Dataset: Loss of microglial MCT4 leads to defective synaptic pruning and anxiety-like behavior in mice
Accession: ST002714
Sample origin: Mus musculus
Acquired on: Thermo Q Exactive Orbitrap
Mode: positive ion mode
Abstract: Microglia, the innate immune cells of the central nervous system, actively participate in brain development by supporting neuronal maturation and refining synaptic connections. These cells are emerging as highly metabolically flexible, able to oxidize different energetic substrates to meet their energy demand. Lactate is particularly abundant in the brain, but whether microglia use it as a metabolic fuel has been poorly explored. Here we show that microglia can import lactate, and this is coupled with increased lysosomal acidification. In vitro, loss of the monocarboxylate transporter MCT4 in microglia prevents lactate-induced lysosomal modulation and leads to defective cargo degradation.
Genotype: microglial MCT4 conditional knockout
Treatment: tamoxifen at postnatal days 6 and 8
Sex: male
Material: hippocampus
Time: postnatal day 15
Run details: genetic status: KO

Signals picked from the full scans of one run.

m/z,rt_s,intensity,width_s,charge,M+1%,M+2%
198.001,74,1.3e5,37,-,-,-
111.024,74,7.6e4,6,-,-,-
201.991,74,6.4e4,18,-,-,-
210.933,74,6.2e4,34,-,-,-
217.105,74,5.9e4,5,-,-,-
110.027,74,5.7e4,15,-,-,-
120.966,74,5.4e4,14,-,-,-
131.979,74,4.6e4,5,-,-,-
130.492,74,4.4e4,10,-,-,-
118.065,74,4.4e4,19,-,-,-
155.001,74,4.3e4,7,-,-,-
94.547,74,4.2e4,13,-,-,-
380.887,74,3.8e4,10,-,-,-
428.028,74,3.4e4,3,-,-,-
209.974,74,3.3e4,4,-,-,-
169.998,74,3.2e4,2,-,-,-
98.014,74,3.1e5,55,-,-,-
129.091,74,4.1e4,5,-,-,-
213.185,74,3.2e4,2,-,-,-
141.953,75,4.8e4,6,-,-,-
391.284,75,4.2e4,1,-,-,-
144.024,75,3.5e4,3,-,-,-
117.970,75,2.8e4,2,-,-,-
113.960,75,1.4e5,11,-,-,-
101.528,75,7.8e4,47,-,-,-
109.065,75,4.5e4,4,-,-,-
139.112,75,3.7e4,22,-,-,-
77.001,75,3.9e4,12,-,-,-
89.002,75,3.7e4,5,-,-,-
184.961,76,3.8e4,4,-,-,-
119.026,76,2.9e4,2,-,-,-
173.079,76,2.7e4,4,-,-,-
70.514,76,6.5e4,24,-,-,-
100.513,76,3.8e4,3,-,-,-
143.959,76,3.7e4,3,-,-,-
249.970,76,2.5e4,2,-,-,-
183.986,77,1.1e5,4,-,-,-
133.975,77,8.0e4,27,-,-,-
212.001,77,3.8e4,3,-,-,-
129.959,77,3.7e4,2,-,-,-
185.154,77,3.4e4,3,-,-,-
227.128,77,3.2e4,7,-,-,-
125.038,77,2.8e4,4,-,-,-
72.045,77,2.7e4,5,-,-,-
250.147,77,2.7e4,3,-,-,-
288.942,77,4.3e4,27,-,-,-
189.477,77,3.0e4,3,-,-,-
94.521,78,3.0e4,4,-,-,-
131.980,78,4.3e4,4,-,-,-
113.060,79,1.3e5,66,-,-,-
195.138,79,4.8e4,42,-,-,-
101.509,79,4.4e4,16,-,-,-
141.965,79,3.8e4,8,-,-,-
84.081,79,7.2e4,61,-,-,-
339.861,79,6.1e4,33,-,-,-
173.117,79,4.1e4,20,-,-,-
307.083,79,1.2e5,10,-,-,-
94.547,79,3.6e4,3,-,-,-
122.097,80,2.9e4,6,-,-,-
448.979,80,2.9e4,3,-,-,-
129.066,80,3.1e4,2,-,-,-
104.107,80,1.6e5,1,-,-,-
156.966,80,9.6e4,33,-,-,-
162.008,80,9.1e4,10,-,-,-
154.967,80,6.1e4,41,-,-,-
177.980,80,5.9e4,17,-,-,-
131.980,80,4.0e4,4,-,-,-
168.010,80,3.7e4,3,-,-,-
286.855,80,3.3e4,5,-,-,-
98.071,80,3.1e4,6,-,-,-
296.971,80,3.1e4,2,-,-,-
186.956,81,5.3e5,44,-,-,-
139.964,81,3.8e5,52,-,-,-
92.522,81,2.8e5,49,-,-,-
75.055,81,2.4e5,71,-,-,-
157.974,81,2.3e5,30,-,-,-
99.044,81,1.5e5,57,-,-,-
116.972,81,7.7e4,55,-,-,-
114.961,81,7.1e4,44,-,-,-
139.076,81,6.8e4,65,-,-,-
81.015,81,5.5e4,29,-,-,-
115.980,81,5.3e4,27,-,-,-
282.905,81,4.7e4,11,-,-,-
151.938,81,4.6e4,26,-,-,-
184.961,81,4.3e4,8,-,-,-
98.995,81,4.2e4,15,-,-,-
182.962,81,4.0e4,9,-,-,-
232.928,81,3.9e4,10,-,-,-
137.096,81,3.9e4,21,-,-,-
260.924,81,3.4e4,5,-,-,-
158.045,81,3.3e4,5,-,-,-
132.066,81,3.1e4,7,-,-,-
168.963,81,2.9e4,6,-,-,-
133.927,81,2.9e4,6,-,-,-
190.988,81,2.7e4,2,-,-,-
108.959,81,1.9e5,25,-,-,-
162.968,81,8.5e4,27,-,-,-
149.024,81,4.9e4,12,-,-,-
154.942,81,4.6e4,16,-,-,-
149.060,81,3.6e4,13,-,-,-
608.088,81,3.5e4,14,-,-,-
223.523,81,3.2e4,6,-,-,-
90.948,81,2.3e5,28,-,-,-
269.921,81,3.2e4,4,-,-,-
143.011,81,3.1e4,3,-,-,-
98.509,82,1.4e5,8,-,-,-
79.520,82,1.2e5,19,-,-,-
118.943,82,9.9e4,25,-,-,-
133.975,82,7.8e4,6,-,-,-
123.117,82,4.8e4,29,-,-,-
143.107,82,4.1e4,6,-,-,-
242.873,82,3.4e4,12,-,-,-
85.029,82,3.3e4,5,-,-,-
100.932,82,8.6e4,31,-,-,-
136.076,83,3.6e4,10,-,-,-
116.002,83,5.4e5,51,-,-,-
102.970,83,3.7e5,19,-,-,-
120.981,83,2.9e5,9,-,-,-
126.972,83,2.1e5,54,-,-,-
113.960,83,1.4e5,9,-,-,-
142.959,83,1.3e5,31,-,-,-
126.990,83,1.3e5,44,-,-,-
154.998,83,1.0e5,2,-,-,-
145.001,83,7.7e4,19,-,-,-
136.953,83,6.0e4,11,-,-,-
181.123,83,4.9e4,41,-,-,-
131.969,83,4.8e4,8,-,-,-
135.970,83,4.3e4,11,-,-,-
125.003,83,3.3e4,6,-,-,-
243.017,83,2.9e4,3,-,-,-
87.004,83,4.4e5,29,-,-,-
73.065,83,1.6e5,55,-,-,-
144.957,83,9.1e4,31,-,-,-
104.524,83,8.6e4,27,-,-,-
143.959,83,5.1e4,11,-,-,-
161.970,83,5.0e4,39,-,-,-
195.099,83,3.5e4,3,-,-,-
100.510,84,2.6e5,53,-,-,-
181.084,84,4.1e4,26,-,-,-
107.951,84,3.5e4,3,-,-,-
88.953,84,2.7e4,7,-,-,-
91.025,84,1.5e5,44,-,-,-
248.901,84,1.0e5,25,-,-,-
103.054,84,5.6e4,10,-,-,-
227.201,84,5.0e4,49,-,-,-
131.979,84,4.9e4,4,-,-,-
179.991,84,4.1e4,5,-,-,-
117.970,84,3.8e4,14,-,-,-
189.980,84,3.5e4,13,-,-,-
72.009,84,3.3e4,3,-,-,-
131.082,84,3.3e4,4,-,-,-
211.132,84,3.3e4,4,-,-,-
111.081,84,2.9e4,7,-,-,-
109.065,85,3.5e4,5,-,-,-
94.547,85,3.4e4,4,-,-,-
77.999,85,6.0e5,61,-,-,-
208.191,85,7.6e4,11,-,-,-
227.128,85,3.8e4,4,-,-,-
93.016,85,3.8e4,9,-,-,-
187.964,85,3.8e4,13,-,-,-
185.154,85,3.0e4,3,-,-,-
266.011,85,2.8e4,2,-,-,-
159.102,85,2.7e4,3,-,-,-
155.974,85,1.7e5,60,-,-,-
173.079,85,3.7e4,12,-,-,-
121.101,85,3.7e4,9,-,-,-
123.965,85,3.5e4,6,-,-,-
391.284,85,3.4e4,9,-,-,-
199.169,85,3.4e4,10,-,-,-
129.959,85,3.1e4,5,-,-,-
271.916,86,5.0e5,34,-,-,-
84.960,86,2.8e5,51,-,-,-
236.907,86,2.1e5,23,-,-,-
142.962,86,2.1e5,56,-,-,-
186.981,86,1.5e5,42,-,-,-
152.947,86,1.4e5,3,-,-,-
182.994,86,1.1e5,43,-,-,-
183.985,86,9.7e4,3,-,-,-
168.920,86,8.8e4,8,-,-,-
128.020,86,6.6e4,19,-,-,-
170.958,86,5.6e4,3,-,-,-
139.048,86,5.4e4,27,-,-,-
141.965,86,4.8e4,3,-,-,-
100.024,86,4.7e4,28,-,-,-
141.051,86,4.2e4,17,-,-,-
110.027,86,3.9e4,3,-,-,-
113.971,86,3.4e4,3,-,-,-
182.962,86,2.9e4,3,-,-,-
72.045,86,2.9e4,6,-,-,-
97.534,86,4.4e4,4,-,-,-
213.185,86,3.4e4,7,-,-,-
112.520,86,3.3e4,2,-,-,-
125.038,87,4.0e4,8,-,-,-
115.029,87,3.2e4,5,-,-,-
260.924,87,3.0e4,1,-,-,-
182.992,88,1.0e5,17,-,-,-
117.028,88,5.1e4,7,-,-,-
119.037,88,4.6e4,14,-,-,-
195.099,88,3.9e4,4,-,-,-
296.971,88,3.8e4,5,-,-,-
182.996,88,3.7e4,10,-,-,-
197.154,88,3.6e4,3,-,-,-
231.971,88,2.9e4,3,-,-,-
106.992,88,2.9e4,3,-,-,-
114.972,88,2.3e5,54,-,-,-
226.951,88,8.8e4,11,-,-,-
147.990,88,5.7e4,8,-,-,-
204.967,88,5.5e4,44,-,-,-
217.105,88,4.4e4,6,-,-,-
88.525,88,4.1e4,16,-,-,-
294.000,88,3.5e4,4,-,-,-
158.082,88,3.2e4,4,-,-,-
69.070,88,2.7e4,3,-,-,-
129.979,88,4.4e5,52,-,-,-
139.982,88,3.9e5,43,-,-,-
110.016,88,1.6e5,4,-,-,-
132.978,88,1.5e5,34,-,-,-
132.975,88,1.4e5,51,-,-,-
141.091,88,1.1e5,65,-,-,-
85.065,88,7.1e4,33,-,-,-
230.890,88,6.4e4,46,-,-,-
112.510,88,4.8e4,5,-,-,-
145.990,88,4.7e4,27,-,-,-
130.492,88,4.6e4,4,-,-,-
194.975,88,3.6e4,13,-,-,-
327.080,88,3.6e4,2,-,-,-
237.955,88,3.4e4,2,-,-,-
286.855,88,3.4e4,9,-,-,-
138.991,88,3.1e4,10,-,-,-
167.963,88,2.8e4,3,-,-,-
140.962,89,9.8e4,30,-,-,-
95.086,89,8.6e4,61,-,-,-
141.953,89,4.9e4,3,-,-,-
254.949,89,4.9e4,30,-,-,-
153.033,89,3.2e4,8,-,-,-
210.128,89,1.3e5,67,-,-,-
199.076,89,4.7e4,15,-,-,-
226.016,89,4.4e4,16,-,-,-
391.284,89,4.3e4,12,-,-,-
97.076,89,4.0e4,9,-,-,-
113.036,89,3.9e4,13,-,-,-
117.935,89,3.5e4,4,-,-,-
170.961,89,3.4e4,12,-,-,-
176.972,89,3.0e5,43,-,-,-
160.973,89,1.1e5,26,-,-,-
305.900,89,1.0e5,15,-,-,-
181.993,89,8.8e4,21,-,-,-
146.962,89,8.6e4,34,-,-,-
160.970,89,8.4e4,26,-,-,-
131.979,89,5.3e4,7,-,-,-
197.993,89,4.2e4,19,-,-,-
94.547,89,4.2e4,4,-,-,-
124.087,89,3.8e4,12,-,-,-
127.112,89,3.7e4,14,-,-,-
107.951,89,3.5e4,5,-,-,-
109.065,89,3.4e4,12,-,-,-
125.964,89,3.2e4,10,-,-,-
151.097,89,3.1e4,3,-,-,-
131.082,89,3.1e4,3,-,-,-
434.852,89,2.8e4,3,-,-,-
154.984,90,1.3e5,8,-,-,-
127.076,90,1.1e5,65,-,-,-
182.962,90,4.5e4,12,-,-,-
112.972,90,2.9e4,3,-,-,-
72.937,90,2.5e5,58,-,-,-
135.970,90,5.1e4,15,-,-,-
111.538,90,4.5e4,3,-,-,-
99.012,91,3.9e5,56,1,14,-
97.029,91,5.5e4,2,-,-,-
173.117,91,4.8e4,16,-,-,-
261.037,91,2.7e4,2,-,-,-
298.878,92,1.4e5,22,-,-,-
113.968,92,1.3e5,19,-,-,-
184.990,92,5.8e4,4,-,-,-
131.979,92,4.6e4,7,-,-,-
227.128,92,3.6e4,4,-,-,-
139.999,92,2.8e4,3,-,-,-
276.897,92,1.1e5,29,-,-,-
133.975,92,7.5e4,6,-,-,-
130.492,92,4.3e4,3,-,-,-
212.946,92,3.2e4,2,-,-,-
234.170,92,3.2e4,3,-,-,-
112.956,92,3.0e4,3,-,-,-
130.967,92,2.4e5,41,1,15,-
112.520,92,4.7e4,5,-,-,-
114.967,93,3.6e5,54,-,-,-
200.972,93,2.5e5,53,-,-,-
197.001,93,1.9e5,37,-,-,-
110.016,93,1.5e5,7,-,-,-
100.076,93,1.3e5,12,-,-,-
182.977,93,1.0e5,8,-,-,-
97.065,93,5.7e4,51,-,-,-
224.996,93,4.0e4,2,-,-,-
327.881,93,3.8e4,5,-,-,-
123.965,93,3.7e4,2,-,-,-
217.105,93,3.6e4,6,-,-,-
246.862,93,3.5e4,7,-,-,-
129.091,93,3.2e4,3,-,-,-
111.023,93,6.9e4,8,-,-,-
314.850,93,6.8e4,15,-,-,-
187.964,93,4.4e4,8,-,-,-
329.918,93,4.3e4,18,-,-,-
77.043,93,4.1e4,34,-,-,-
183.138,93,4.0e4,35,-,-,-
137.096,93,3.9e4,16,-,-,-
299.913,93,3.3e4,7,-,-,-
143.107,93,3.2e4,13,-,-,-
120.966,93,3.1e4,2,-,-,-
96.961,93,1.4e5,59,-,-,-
382.837,93,4.8e4,19,-,-,-
304.893,94,1.7e5,15,-,-,-
289.927,94,7.8e4,21,-,-,-
195.099,94,4.0e4,3,-,-,-
199.133,94,3.9e4,19,-,-,-
286.855,94,3.6e4,6,-,-,-
319.114,94,3.6e4,5,-,-,-
325.043,94,3.5e4,9,-,-,-
133.975,94,6.5e4,2,-,-,-
130.978,94,5.4e4,19,-,-,-
143.963,94,3.8e4,4,-,-,-
113.960,94,1.3e5,14,-,-,-
131.969,94,3.8e4,7,-,-,-
100.513,94,3.7e4,4,-,-,-
318.887,95,3.7e4,8,-,-,-
99.516,95,2.6e4,4,-,-,-
167.982,95,2.5e4,5,-,-,-
125.961,96,2.7e4,5,-,-,-
148.977,96,3.2e5,42,-,-,-
110.016,96,1.5e5,5,-,-,-
285.894,96,6.2e4,26,-,-,-
241.216,96,4.9e4,24,-,-,-
249.970,96,4.1e4,3,-,-,-
97.029,96,4.1e4,6,-,-,-
138.986,96,3.5e4,12,-,-,-
86.006,96,3.5e4,4,-,-,-
126.028,96,2.4e4,4,-,-,-
287.889,96,4.6e5,27,-,-,-
116.962,96,1.7e5,53,-,-,-
236.939,96,1.5e5,36,-,-,-
117.960,96,1.2e5,54,-,-,-
182.978,96,9.7e4,11,-,-,-
111.023,96,7.9e4,3,-,-,-
143.071,96,6.1e4,60,-,-,-
121.101,96,4.2e4,14,-,-,-
106.029,96,3.7e4,3,-,-,-
129.959,96,3.4e4,13,-,-,-
118.065,96,3.2e4,4,-,-,-
157.123,96,2.9e4,9,-,-,-
183.986,97,1.2e5,3,-,-,-
167.977,97,4.4e4,26,-,-,-
125.973,97,3.7e4,4,-,-,-
77.043,97,3.1e4,2,-,-,-
151.950,97,3.0e4,3,-,-,-
138.055,97,2.7e4,2,-,-,-
98.509,97,1.3e5,13,-,-,-
269.284,97,4.4e4,31,-,-,-
113.036,97,4.1e4,5,-,-,-
230.010,97,3.4e4,5,-,-,-
139.112,97,3.2e4,14,-,-,-
101.509,97,5.1e4,5,-,-,-
99.512,98,6.1e5,54,-,-,-
133.975,98,9.3e4,9,-,-,-
77.001,98,4.3e4,8,-,-,-
111.055,98,3.3e4,7,-,-,-
78.500,98,3.4e4,2,-,-,-
98.961,98,3.0e4,10,-,-,-
224.128,99,3.7e5,9,-,-,-
184.986,99,3.6e5,42,-,-,-
170.985,99,3.6e5,40,-,-,-
182.978,99,1.1e5,7,-,-,-
213.185,99,4.0e4,10,-,-,-
608.089,99,3.9e4,10,-,-,-
97.076,99,3.4e4,2,-,-,-
143.959,99,3.3e4,5,-,-,-
158.154,99,2.7e4,2,-,-,-
167.964,99,2.6e4,3,-,-,-
143.963,99,2.4e4,2,-,-,-
98.509,99,1.3e5,5,-,-,-
215.016,99,8.9e4,3,-,-,-
143.082,99,6.1e4,50,-,-,-
209.154,99,3.4e4,5,-,-,-
158.045,99,3.4e4,3,-,-,-
211.132,99,3.6e4,11,-,-,-
134.973,100,1.1e5,50,-,-,-
158.036,100,8.2e4,3,-,-,-
287.980,100,8.2e4,4,-,-,-
200.526,100,7.2e4,2,-,-,-
344.059,100,6.2e4,2,-,-,-
107.518,100,5.5e4,8,-,-,-
169.123,100,5.0e4,51,-,-,-
131.980,100,4.8e4,9,-,-,-
178.549,100,4.7e4,2,-,-,-
212.001,100,3.9e4,16,-,-,-
305.098,100,2.3e5,2,-,-,-
242.100,100,2.2e5,3,-,-,-
322.077,100,1.8e5,2,-,-,-
327.080,100,9.9e4,1,-,-,-
125.071,100,8.9e4,25,-,-,-
102.031,100,8.7e4,4,-,-,-
135.044,100,7.0e4,2,-,-,-
